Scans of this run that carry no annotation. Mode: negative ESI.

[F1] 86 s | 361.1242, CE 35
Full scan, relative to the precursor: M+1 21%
Abundant: 61.9878
Less abundant: 198.1945,134.1658
Low abundance: 78.9150

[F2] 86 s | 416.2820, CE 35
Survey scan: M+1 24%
Abundant: 84.0086
Less abundant: 283.7018,245.9200,245.9034,242.2941,215.0712,175.1459

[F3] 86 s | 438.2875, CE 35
Abundant: 173.4039
Less abundant: 339.9170,224.2223,192.0401,187.3622,111.5639,106.3134,80.1980,65.4950

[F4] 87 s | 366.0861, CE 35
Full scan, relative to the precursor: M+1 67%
Abundant: 366.0861,337.0719,322.0966,294.1015,232.2910,192.0867,115.1210
Less abundant: 235.2252,130.0343

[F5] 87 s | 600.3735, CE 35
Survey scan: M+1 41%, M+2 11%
Abundant: 554.3677,550.5948,547.1546,513.6541,498.1627,463.8192

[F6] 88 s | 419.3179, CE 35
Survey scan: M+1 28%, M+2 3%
Abundant: 89.0238
Less abundant: 375.2728,357.2818
Low abundance: 282.2469,282.0364,240.2170

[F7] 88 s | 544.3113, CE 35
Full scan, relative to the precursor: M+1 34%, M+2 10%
Abundant: 499.3083,481.2984
Less abundant: 463.2860
Low abundance: 508.3336,184.0422,104.1299,100.9301,86.0007,85.0121

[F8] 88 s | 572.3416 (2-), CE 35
Abundant: 526.3361,173.4032
Less abundant: 908.3528,736.9294,721.9738,508.3268,498.3271,484.7303,480.2951,471.6103,394.2352,281.1278,260.1651,223.7647,217.6887,213.3288,173.4123,147.5310,147.3434,147.3347,147.3270,147.3175,147.3081,147.2994,147.2912,119.5518
Low abundance: 129.1997,115.9185

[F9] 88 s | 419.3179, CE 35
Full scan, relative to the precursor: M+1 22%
Abundant: 244.0092,89.0239
Less abundant: 403.0839,393.9861,376.1062,373.8683,358.2833,230.8287,225.9989,160.1175,132.1294

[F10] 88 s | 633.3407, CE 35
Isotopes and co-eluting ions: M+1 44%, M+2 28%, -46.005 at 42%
Abundant: 565.7659,200.2206,190.9789,120.1050,115.0408,93.0726

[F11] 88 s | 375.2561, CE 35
Abundant: 221.9143,163.8649,142.9229,138.0119,125.0377,102.9564,81.9488,63.9317

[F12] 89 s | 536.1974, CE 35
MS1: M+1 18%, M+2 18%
Abundant: 490.1923,358.0953,225.9984
Less abundant: 493.3421,421.2956,234.0289,215.8624,190.9097,78.0133

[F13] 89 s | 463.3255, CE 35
Abundant: 412.6703,357.9419,296.3589,177.8794,124.1537

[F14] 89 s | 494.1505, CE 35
Abundant: 448.1452,358.0963,244.0100,225.9984
Less abundant: 479.3392,383.4069,357.9227,267.8819

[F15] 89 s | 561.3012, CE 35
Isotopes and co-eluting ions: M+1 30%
Abundant: 522.7118,444.4191,340.7118,184.0286,177.1536,83.8887

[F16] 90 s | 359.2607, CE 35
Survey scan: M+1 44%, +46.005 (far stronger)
Abundant: 331.2665
Less abundant: 350.2160,333.6725,268.8633,82.9655,69.0184

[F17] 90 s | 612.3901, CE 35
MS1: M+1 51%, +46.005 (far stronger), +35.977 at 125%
Abundant: 612.3926,554.8447,546.9180,480.2958,335.1371,186.8824,181.8719,180.9475,177.8867,86.0603

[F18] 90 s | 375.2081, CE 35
Abundant: 350.4243,333.9099,268.2530,260.8820

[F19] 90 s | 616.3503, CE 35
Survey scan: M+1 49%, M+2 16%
Abundant: 571.3477,481.2980
Less abundant: 555.3152,480.2946
Low abundance: 546.2903,420.1471,415.6661,376.2360,328.7238,190.9541,99.0543,86.0818,81.9492

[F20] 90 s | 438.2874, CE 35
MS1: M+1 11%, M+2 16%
Abundant: 396.3459,323.2908,263.8315,262.7213,154.9502,80.0539

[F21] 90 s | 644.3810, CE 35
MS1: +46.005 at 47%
Abundant: 508.3273,410.8128,387.6801,329.8463,307.8709,298.7623,175.8298

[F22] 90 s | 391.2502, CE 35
Abundant: 335.9962,201.2458,186.9282,133.0253
Less abundant: 305.6730,303.9245,293.2445,248.8194,245.3086,64.9375

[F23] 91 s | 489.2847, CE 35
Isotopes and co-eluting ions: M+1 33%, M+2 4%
Abundant: 112.9850
Less abundant: 68.9952

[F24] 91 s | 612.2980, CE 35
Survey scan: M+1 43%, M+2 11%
Abundant: 112.9850
Low abundance: 361.0272,274.7902,273.2206,226.0737,214.9947

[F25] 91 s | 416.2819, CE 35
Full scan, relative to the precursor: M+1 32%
Abundant: 112.9849
Less abundant: 189.0408,151.8735,128.0191,107.1082,97.1354,68.9953

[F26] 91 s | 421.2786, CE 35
Abundant: 357.2824,89.0239
Less abundant: 375.2726,289.0230,151.9477,142.8339

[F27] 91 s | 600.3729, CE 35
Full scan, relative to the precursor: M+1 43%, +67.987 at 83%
Abundant: 567.6803,452.1479,247.7210,241.8976,89.9560

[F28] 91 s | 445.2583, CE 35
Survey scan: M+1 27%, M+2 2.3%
Abundant: 112.9849
Less abundant: 68.9952

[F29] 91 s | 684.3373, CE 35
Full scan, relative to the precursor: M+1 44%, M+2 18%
Abundant: 112.9849
Low abundance: 680.8044,403.4247,293.9811,168.1565

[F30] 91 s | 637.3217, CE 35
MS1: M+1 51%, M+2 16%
Abundant: 112.9850
Low abundance: 319.7771,186.2260,136.0250,128.9081

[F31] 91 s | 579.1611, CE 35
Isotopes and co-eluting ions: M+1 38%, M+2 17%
Abundant: 112.9850
Less abundant: 271.7354,246.7808
Low abundance: 545.0619,340.7087,247.9174,216.0603,165.0303,94.0675,92.0369

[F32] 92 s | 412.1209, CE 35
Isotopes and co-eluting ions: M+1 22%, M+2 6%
Abundant: 112.9850
Less abundant: 68.9952

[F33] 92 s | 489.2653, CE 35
Abundant: 112.9849
Less abundant: 68.9952

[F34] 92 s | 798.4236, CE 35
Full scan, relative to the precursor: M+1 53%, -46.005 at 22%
Abundant: 578.2768,552.4388,463.6572,410.0360,314.7318,203.2395,160.2035,112.9849
Less abundant: 291.2512,164.8970,155.9585,116.9009,91.9424

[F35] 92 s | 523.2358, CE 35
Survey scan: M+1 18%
Abundant: 112.9849
Less abundant: 365.3108,297.0747,271.7270,270.8695,259.2244,161.0053

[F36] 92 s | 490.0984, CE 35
Abundant: 112.9850
Less abundant: 68.9952
Low abundance: 113.9885

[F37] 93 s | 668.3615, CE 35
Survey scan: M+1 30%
Abundant: 112.9849
Less abundant: 590.9762,552.3340,464.2429

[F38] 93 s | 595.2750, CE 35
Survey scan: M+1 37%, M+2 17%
Abundant: 112.9849
Less abundant: 517.8883,396.7535,243.9275,145.8532,120.0091,84.0473,84.0195

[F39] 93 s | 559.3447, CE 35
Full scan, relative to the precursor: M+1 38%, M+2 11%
Abundant: 112.9850
Low abundance: 113.9884

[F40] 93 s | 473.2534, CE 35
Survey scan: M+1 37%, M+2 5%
Abundant: 112.9850
Less abundant: 68.9952

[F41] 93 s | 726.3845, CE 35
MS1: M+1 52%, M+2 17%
Abundant: 112.9857
Less abundant: 554.5056,481.2542,479.4662
Low abundance: 580.2279,537.1646,421.9879,321.3334,205.2215,154.0520,133.1329,108.9587

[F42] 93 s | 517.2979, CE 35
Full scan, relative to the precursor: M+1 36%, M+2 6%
Abundant: 112.9850
Low abundance: 113.9888

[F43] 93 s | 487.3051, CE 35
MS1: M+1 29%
Abundant: 112.9850
Less abundant: 68.9952
Low abundance: 368.2001,278.8500,235.1358,123.9054,112.1476

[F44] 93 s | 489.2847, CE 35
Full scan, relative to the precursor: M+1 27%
Abundant: 112.9850
Less abundant: 68.9952

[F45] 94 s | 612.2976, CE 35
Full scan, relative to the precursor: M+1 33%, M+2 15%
Abundant: 112.9850
Low abundance: 452.5167,440.0973,285.2405,262.8764,239.8891,146.1082,123.9395,123.9086

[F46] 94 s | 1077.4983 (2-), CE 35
Abundant: 173.4086
Less abundant: 1910.8967,1510.0001,1077.5128,1031.4958,1030.9988,632.8331,447.1559,425.4929,424.6694,415.8944,398.0170,305.0358,258.7407,210.8365,196.6287

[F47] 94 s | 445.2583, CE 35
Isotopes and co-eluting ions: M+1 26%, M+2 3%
Abundant: 112.9849
Less abundant: 68.9952

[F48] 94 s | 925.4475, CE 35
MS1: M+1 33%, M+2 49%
Abundant: 925.4448
Less abundant: 878.9495,770.2298,738.3841,481.2082,397.3448,309.1272,217.9564,215.8791,211.2220,209.8895,184.0577,158.0572,151.8119

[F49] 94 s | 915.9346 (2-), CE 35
Abundant: 173.4086
Less abundant: 892.4454,173.3992
Low abundance: 1248.6930,1235.2069,1076.6914,952.2339,870.9823,869.4515,814.8024,719.8401,572.4787,526.1506,497.2328,438.0764,436.5709,379.0059,306.9071,281.3402,210.1962,201.9017,181.1027,160.5944,149.6393

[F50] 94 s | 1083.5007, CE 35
Abundant: 1037.4734,544.9377,202.9916
Less abundant: 153.1475,141.9379,115.0166

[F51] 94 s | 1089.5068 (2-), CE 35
Abundant: 173.4027
Less abundant: 1633.0129,1169.2090,1089.5131,1043.5015,1043.0050,983.8557,829.6462,731.4150,675.5963,637.3453,605.5105,373.6265,276.1880,228.2589,199.9660,194.2686,173.4186,171.9568

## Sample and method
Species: Homo sapiens
Mass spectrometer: Obitrap ID-X Tribrid
Decomposition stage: Fresh
Clinical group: deceased body donor
Time: 2-10 days (fresh, pre-placement)
Material: tibial bone
Method: HILIC, negative ESI, metabolomics
Dataset: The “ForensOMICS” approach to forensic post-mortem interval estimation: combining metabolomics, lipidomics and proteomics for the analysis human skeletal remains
